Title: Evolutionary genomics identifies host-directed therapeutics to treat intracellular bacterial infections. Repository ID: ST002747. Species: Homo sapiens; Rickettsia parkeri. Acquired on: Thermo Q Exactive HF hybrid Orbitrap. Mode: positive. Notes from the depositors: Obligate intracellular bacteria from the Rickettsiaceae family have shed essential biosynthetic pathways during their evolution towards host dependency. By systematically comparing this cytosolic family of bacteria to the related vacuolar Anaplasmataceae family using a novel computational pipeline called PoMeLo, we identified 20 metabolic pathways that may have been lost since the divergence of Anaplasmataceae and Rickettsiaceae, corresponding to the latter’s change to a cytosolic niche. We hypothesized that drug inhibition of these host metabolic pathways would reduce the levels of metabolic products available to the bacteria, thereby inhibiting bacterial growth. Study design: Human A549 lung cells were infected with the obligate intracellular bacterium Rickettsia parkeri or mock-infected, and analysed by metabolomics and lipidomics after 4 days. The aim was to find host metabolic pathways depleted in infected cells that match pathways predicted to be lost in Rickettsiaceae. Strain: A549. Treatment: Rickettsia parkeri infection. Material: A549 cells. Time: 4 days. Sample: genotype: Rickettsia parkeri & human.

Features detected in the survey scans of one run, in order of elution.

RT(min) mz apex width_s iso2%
8.29 118.0651 5.0e6 12 -
8.31 247.1288 1.1e7 3 1
8.31 568.3088 3.2e6 3 6
8.32 93.0738 3.6e6 2 -
8.33 161.0920 1.6e7 3 1
8.33 233.1130 5.1e6 3 -
8.33 179.0484 3.2e7 4 5
8.33 162.0219 3.8e6 5 5
8.35 118.0651 4.5e6 7 -
8.36 205.1182 1.0e7 3 1
8.36 161.1284 2.4e7 3 -
8.36 76.0393 9.2e6 1 1
8.37 144.1019 4.6e6 3 -
8.38 361.2080 3.3e6 3 2
8.38 122.0812 3.2e6 23 -
8.40 247.1288 2.9e6 3 -
8.41 406.1318 5.9e7 4 3
8.42 384.1499 1.4e7 3 3
8.42 401.1764 4.3e6 3 4
8.43 246.1448 9.5e6 3 1
8.46 317.1818 3.6e6 3 -
8.47 191.1026 3.8e6 3 -
8.48 245.1131 3.1e7 3 1
8.50 375.1985 6.2e6 3 3
8.52 118.0651 4.8e6 3 -
8.53 166.0532 5.8e6 3 5
8.54 174.1033 1.8e8 3 4
8.54 196.0854 2.0e7 3 4
8.54 173.0971 1.5e7 3 -
8.54 347.1996 8.0e6 2 8
8.54 157.0769 6.1e6 3 4
8.54 152.1077 3.2e7 1 -
8.54 147.0763 2.8e7 1 -
8.54 368.2291 4.4e6 3 3
8.56 325.2038 2.9e6 2 -
8.56 147.0764 8.4e7 3 1
8.56 130.0499 3.3e7 3 1
8.56 169.0583 3.9e6 3 -
8.56 231.0976 2.9e6 2 -
8.57 174.0898 8.3e6 4 -
8.57 88.0695 5.4e6 2 -
8.58 152.1077 2.2e8 4 1
8.58 151.1015 1.6e7 4 -
8.58 134.0750 9.0e6 4 -
8.58 118.0651 4.9e6 2 -
8.58 84.0444 4.2e6 2 -
8.58 135.0812 6.5e7 4 1
8.58 89.0758 8.0e6 4 -
8.60 64.5272 8.9e6 5 -
8.60 280.0919 2.5e7 4 1
8.60 537.1945 3.3e6 3 -
8.61 515.2129 1.8e7 2 -
8.61 118.0651 4.9e6 3 -
8.62 258.1099 8.7e8 4 1
8.62 64.5263 9.5e6 3 -
8.62 104.1070 6.7e6 5 -
8.62 259.1074 2.9e6 5 -
8.63 106.0499 9.1e6 2 -
8.63 89.0754 3.2e6 2 -
8.64 152.1077 8.6e7 3 -
8.64 203.1025 5.8e6 6 -
8.64 322.0766 6.8e7 3 3
8.66 109.0687 1.1e7 4 -
8.66 118.0651 4.5e6 2 -
8.67 244.1291 2.1e7 3 1
8.67 219.0974 5.8e6 3 -
8.67 245.1131 5.6e6 5 -
8.67 344.0586 4.3e6 6 -
8.67 227.1024 3.5e6 5 -
8.69 191.1025 4.8e6 3 -
8.69 349.1174 4.5e6 4 4
8.70 118.0651 4.9e6 12 -
8.71 133.0607 2.2e7 3 1
8.72 132.0767 1.0e7 14 -
8.75 159.1491 3.4e6 4 -
8.76 84.0444 2.5e7 2 -
8.76 385.1286 9.5e6 4 4
8.76 148.0603 3.5e8 3 1
8.76 151.0792 1.1e8 3 1
8.76 130.0499 5.0e7 3 1
8.76 133.0687 1.3e7 3 -
8.76 102.0550 1.0e7 2 -
8.76 87.0632 7.0e6 3 -
8.76 153.0918 6.1e6 3 -
8.76 152.0825 5.9e6 3 -
8.76 150.0730 4.6e6 3 -
8.76 218.1135 4.2e6 3 -
8.76 86.0569 3.3e6 3 -
8.76 105.0738 3.3e6 3 -
8.78 332.1467 5.4e6 3 -
8.78 152.1078 4.4e6 2 -
8.78 288.2028 9.2e6 4 -
8.81 176.1029 1.3e8 5 1
8.81 159.0764 3.9e7 5 1
8.81 100.0757 5.9e6 2 -
8.81 198.0848 4.6e6 3 -
8.81 351.1984 4.0e6 2 -
8.81 113.0709 3.4e6 5 -
8.81 177.0869 3.3e6 4 -
8.82 183.1469 3.4e6 5 -
8.83 188.1756 4.4e8 4 -
8.83 171.1491 1.5e7 4 -
8.83 100.0757 7.3e6 4 -
8.83 189.1730 4.5e6 4 -
8.84 230.1134 3.1e6 4 -
8.88 216.0631 1.1e7 4 2
8.89 132.0767 1.0e7 14 -
8.89 310.1130 3.9e6 4 -
8.89 100.0757 3.0e6 3 -
8.91 219.0975 7.0e6 3 -
8.91 288.2028 5.7e6 3 -
8.93 380.1120 8.0e6 3 4
8.93 118.0651 5.1e6 6 -
8.94 203.1501 1.4e8 4 -
8.96 290.1345 4.1e6 2 -
8.98 118.0651 5.2e6 5 -
9.01 348.0702 1.7e7 7 2
9.01 170.0923 1.1e7 7 -
9.03 330.0728 3.7e6 5 -
9.04 308.0906 3.6e8 3 4
9.04 615.1745 9.4e6 2 10
9.04 77.0213 4.1e6 3 -
9.04 179.0484 3.1e6 3 6
9.04 77.0227 3.0e6 3 -
9.05 741.9082 3.7e6 3 -
9.05 288.2028 3.6e6 8 -
9.08 231.0975 1.3e7 3 -
9.10 325.0429 1.0e7 3 -
9.10 206.0552 6.4e6 1 -
9.10 353.1235 6.0e6 1 -
9.11 367.1392 5.0e7 2 2
9.11 170.0576 1.1e7 2 -
9.11 508.1092 6.2e6 2 -
9.12 184.0731 2.0e9 2 1
9.12 124.9998 6.2e6 3 -
9.12 185.0706 6.1e6 2 -
9.12 86.0964 4.5e6 3 -
9.14 98.9842 2.0e7 4 -
9.14 196.9610 4.1e6 5 -
9.14 260.1967 3.4e6 4 -
9.16 203.1501 3.6e7 3 -
9.17 134.0447 2.5e7 3 1
9.18 188.1756 2.4e7 3 -
9.18 206.1518 5.0e6 5 -
9.20 98.9842 1.2e7 2 -
9.21 185.1284 1.2e7 2 -
9.21 179.1284 1.1e7 3 -
9.21 369.2495 9.1e6 2 3
9.21 357.2494 7.6e6 3 3
9.24 98.9842 7.1e6 6 -
9.27 118.0651 4.7e6 4 -
9.27 285.1682 5.1e6 3 -
9.28 189.1597 3.9e7 2 -
9.28 279.1976 9.0e6 3 -
9.29 274.1872 4.3e6 3 -
9.30 246.1811 2.0e7 3 1
9.35 242.6418 3.5e6 3 -
9.36 72.0808 7.3e6 3 -
9.36 89.1073 7.2e6 3 -
9.36 312.1785 6.5e6 3 -
9.36 353.2112 4.3e6 3 -
9.36 310.1130 3.3e6 9 -
9.36 118.0651 5.1e6 6 -
9.37 249.1080 4.1e6 3 -
9.38 417.2705 3.2e6 2 -
9.40 277.1029 4.1e6 2 -
9.40 136.5895 3.1e6 3 -
9.40 205.1546 4.2e7 3 -
9.42 156.0767 5.7e7 3 -
9.43 110.0713 6.2e6 3 -
9.43 188.1155 1.2e7 3 -
9.43 375.2237 4.7e6 3 -
9.45 282.1182 4.2e6 3 -
9.46 132.0768 1.0e7 15 -
9.48 244.1655 5.1e6 8 -
9.48 175.1189 6.0e7 3 -
9.48 182.1629 5.1e7 3 1
9.48 181.1566 1.2e7 3 -
9.48 191.0662 5.1e6 3 -
9.52 574.0944 7.9e6 3 5
9.52 348.1771 3.7e6 3 -
9.55 118.0651 4.9e6 11 -
9.55 147.1127 8.0e7 3 -
9.55 84.0808 5.8e6 3 -
9.56 275.0525 2.0e7 3 2
9.56 213.0981 1.3e7 3 -
9.56 155.1630 9.8e6 3 -
9.56 276.1189 9.0e6 3 -
9.57 130.0863 2.1e7 3 -
9.57 355.1545 1.7e7 3 4
9.58 84.0808 5.2e6 3 -
9.59 118.0653 4.9e6 2 -
9.59 227.1137 4.6e6 3 -
9.62 116.0706 5.7e6 3 -
9.62 133.0971 9.0e6 3 -
9.62 246.1559 6.0e6 3 -
9.64 504.5849 3.9e6 3 -
9.64 405.7163 5.2e6 4 -
9.66 278.0634 1.9e7 3 2
9.66 261.0369 1.9e7 3 2
9.66 116.0107 3.9e6 3 -
9.67 98.9842 9.2e6 3 -
9.67 293.0977 8.6e6 2 1
9.67 444.1028 4.8e6 4 -
9.67 413.2561 4.4e6 2 -
9.67 538.5880 3.8e6 3 -
9.69 98.9842 4.9e6 3 -
9.69 218.1498 4.8e6 3 -
9.69 276.1665 3.2e6 3 -
9.71 399.1444 1.8e7 4 4
9.71 212.0430 5.4e6 8 -
9.74 248.1603 3.9e6 3 -
9.75 664.1162 3.5e7 3 6
9.77 123.0553 6.0e6 50 -
9.78 304.1614 3.5e6 3 -
9.79 118.0651 4.8e6 8 -
9.79 232.1403 4.6e6 5 -
9.80 204.1343 1.0e7 3 -
9.81 276.1554 8.1e6 3 2
9.84 335.0737 4.0e6 3 3
9.85 560.0789 5.7e6 3 4
9.86 223.0746 6.0e6 3 4
9.86 234.1447 4.0e6 2 -
9.90 608.0886 2.7e7 3 5
9.90 204.0866 1.9e7 3 -
9.90 625.1152 1.1e7 3 6
9.90 138.0549 3.4e6 3 -
9.90 186.0761 5.4e6 3 -
9.92 298.1872 3.5e6 6 -
9.93 118.0651 4.6e6 5 -
9.96 497.2590 4.1e6 3 -
10.04 584.0886 2.3e7 3 5
10.04 405.0093 6.5e6 3 3
10.04 118.0651 4.6e6 4 -
10.05 325.1604 4.9e6 3 2
10.06 110.0087 3.4e6 2 -
10.09 151.0352 2.3e7 3 -
10.09 110.0087 4.0e6 2 -
10.09 153.0328 3.5e6 9 -
10.10 427.0950 6.7e6 3 8
10.12 110.0087 5.7e6 3 15
10.12 128.0192 4.2e6 10 17
10.12 151.0352 2.4e7 5 1
10.16 613.1591 2.1e7 3 10
10.16 484.1166 8.2e6 3 9
10.20 744.0824 3.1e6 4 8
10.21 118.0651 4.7e6 2 -
10.23 118.0651 5.0e6 2 -
10.26 598.0679 1.6e7 3 5
10.26 405.0093 3.2e6 3 3
10.29 151.0352 1.5e7 7 -
10.29 118.0651 4.9e6 4 -
10.34 151.0352 6.0e6 6 -
10.39 118.0651 4.9e6 5 -
10.44 118.0651 4.9e6 4 -
10.44 125.9862 4.7e6 5 -
10.44 167.0128 4.4e6 11 -
10.53 118.0651 4.9e6 6 -
10.64 118.0651 5.2e6 11 -
10.74 118.0651 5.1e6 3 -
10.78 118.0651 5.1e6 3 -
10.95 123.0553 5.7e6 15 -
10.98 146.1651 7.8e6 33 -
11.02 118.0651 5.2e6 3 -
11.08 118.0651 5.2e6 4 -
11.23 158.0270 5.7e6 65 -
11.25 118.0651 5.4e6 11 -
11.40 118.0651 5.5e6 6 -
11.47 118.0651 5.6e6 5 -
11.52 118.0651 5.3e6 2 -
11.58 118.0651 5.1e6 5 -
11.73 118.0651 5.1e6 2 -
11.76 118.0651 5.1e6 3 -
11.81 118.0651 5.5e6 5 -
11.92 118.0651 5.5e6 11 -
